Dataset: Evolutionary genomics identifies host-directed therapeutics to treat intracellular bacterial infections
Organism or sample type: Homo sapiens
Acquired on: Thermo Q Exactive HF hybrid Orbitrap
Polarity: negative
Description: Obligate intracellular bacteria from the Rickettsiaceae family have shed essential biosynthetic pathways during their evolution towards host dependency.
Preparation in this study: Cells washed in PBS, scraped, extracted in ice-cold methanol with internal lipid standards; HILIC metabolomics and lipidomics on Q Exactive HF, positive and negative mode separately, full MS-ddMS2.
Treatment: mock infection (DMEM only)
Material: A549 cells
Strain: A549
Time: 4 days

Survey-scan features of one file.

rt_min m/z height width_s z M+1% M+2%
5.46 842.593 1.2e7 15 1 51 15
5.46 778.561 2.0e6 5 1 37 14
5.46 828.577 7.8e6 15 1 49 -
5.47 850.598 2.1e6 4 1 50 -
5.48 775.550 1.4e7 6 1 56 -
5.49 688.493 1.3e7 4 1 38 11
5.50 764.525 3.6e7 5 1 47 12
5.50 863.567 3.5e6 5 - - -
5.52 750.567 7.8e6 4 1 47 13
5.52 736.551 5.2e6 4 1 42 9
5.52 811.622 2.9e6 4 1 46 13
5.52 594.511 2.5e6 5 - - -
5.52 825.584 2.5e6 5 - - -
5.52 864.571 2.2e6 5 1 36 -
5.52 797.606 1.7e6 4 1 54 14
5.53 810.567 2.0e6 4 - - -
5.55 824.583 3.5e6 5 - - -
5.55 746.515 5.5e7 4 1 47 12
5.55 714.509 2.4e7 11 1 44 11
5.55 804.577 7.5e6 6 1 46 15
5.55 901.583 2.0e6 5 1 49 -
5.57 696.499 1.7e7 5 1 44 11
5.60 393.374 1.2e7 4 1 29 4
5.60 850.598 1.9e6 6 1 54 -
5.61 367.358 1.3e7 4 1 25 5
5.61 772.530 9.6e6 5 1 52 13
5.61 814.561 9.2e6 11 1 54 -
5.61 774.568 7.6e6 5 1 50 -
5.61 760.550 5.0e6 5 1 45 -
5.61 582.511 2.5e6 5 1 44 9
5.61 492.362 1.9e6 24 - - -
5.63 830.593 3.8e6 8 1 46 16
5.65 826.599 1.0e7 4 1 51 -
5.65 772.268 1.8e6 4 1 39 -
5.66 812.583 6.1e6 4 1 54 -
5.66 800.583 2.8e6 6 1 42 -
5.66 749.533 2.7e6 4 - - -
5.69 852.614 4.9e6 5 1 57 -
5.69 838.598 3.0e6 5 1 57 -
5.69 759.567 2.6e6 5 1 41 11
5.70 776.582 3.2e7 5 1 45 13
5.70 915.599 2.8e7 5 1 54 19
5.70 762.567 2.1e7 5 1 44 11
5.72 1440.081 2.7e6 4 1 103 48
5.74 722.515 2.4e8 5 1 46 12
5.74 1446.034 6.9e6 4 1 95 47
5.77 802.598 8.4e6 11 1 48 13
5.77 840.577 6.8e6 7 1 46 -
5.77 788.583 5.7e6 5 1 34 8
5.77 752.523 2.8e6 5 1 36 13
5.77 1456.075 1.9e6 3 1 94 54
5.79 519.406 8.6e6 4 1 34 7
5.80 792.578 3.7e7 4 1 47 12
5.80 778.562 2.3e7 4 1 45 12
5.80 775.565 4.9e6 4 1 41 -
5.80 774.570 3.6e6 6 - - -
5.80 854.593 2.4e6 6 1 62 -
5.81 473.400 5.5e7 4 1 34 7
5.81 516.406 5.0e6 3 1 32 6
5.81 868.609 3.8e6 7 1 49 17
5.85 748.530 8.6e7 8 1 46 -
5.85 672.499 2.1e7 5 1 42 16
5.86 801.578 1.2e7 5 1 51 13
5.86 1564.154 4.3e6 5 - - -
5.86 702.508 3.0e6 4 1 38 -
5.86 915.599 1.7e6 4 1 56 23
5.87 818.593 1.8e8 5 1 50 13
5.87 804.578 1.0e8 5 1 47 13
5.87 724.530 6.7e7 4 1 44 12
5.87 1578.169 8.0e6 5 1 100 44
5.87 778.539 4.0e6 3 1 48 14
5.87 744.556 3.2e6 5 1 53 14
5.88 698.514 1.2e8 4 1 42 10
5.88 750.543 2.6e7 4 1 45 11
5.88 728.525 7.0e6 5 1 51 11
5.88 760.531 6.0e6 4 1 42 18
5.88 1565.157 3.8e6 5 1 61 23
5.89 710.514 3.4e7 3 1 45 12
5.89 714.509 2.1e6 4 1 45 -
5.90 740.525 4.7e7 5 1 46 11
5.90 790.541 3.4e7 4 1 50 16
5.94 736.530 6.9e6 6 1 50 13
5.94 868.609 3.3e6 5 1 60 -
5.95 844.609 7.2e7 7 1 54 15
5.95 827.594 5.9e6 7 - - -
5.95 828.609 3.3e6 8 1 40 -
5.95 830.594 4.0e7 7 1 54 14
5.95 579.511 1.5e7 5 1 38 10
5.95 710.316 2.6e6 4 1 34 -
5.96 774.545 5.2e6 10 1 48 -
5.97 596.527 6.7e7 5 1 39 9
5.97 536.505 1.2e7 5 1 41 8
5.97 690.509 4.2e6 5 1 45 -
5.98 582.511 3.7e7 5 1 39 9
5.98 802.601 2.0e6 5 1 46 -
5.98 650.499 1.7e6 5 1 33 -
5.98 599.501 2.5e6 7 1 40 10
6.03 816.577 4.0e6 5 1 50 -
6.03 826.599 2.1e6 5 - - -
6.05 716.525 7.6e7 5 1 43 11
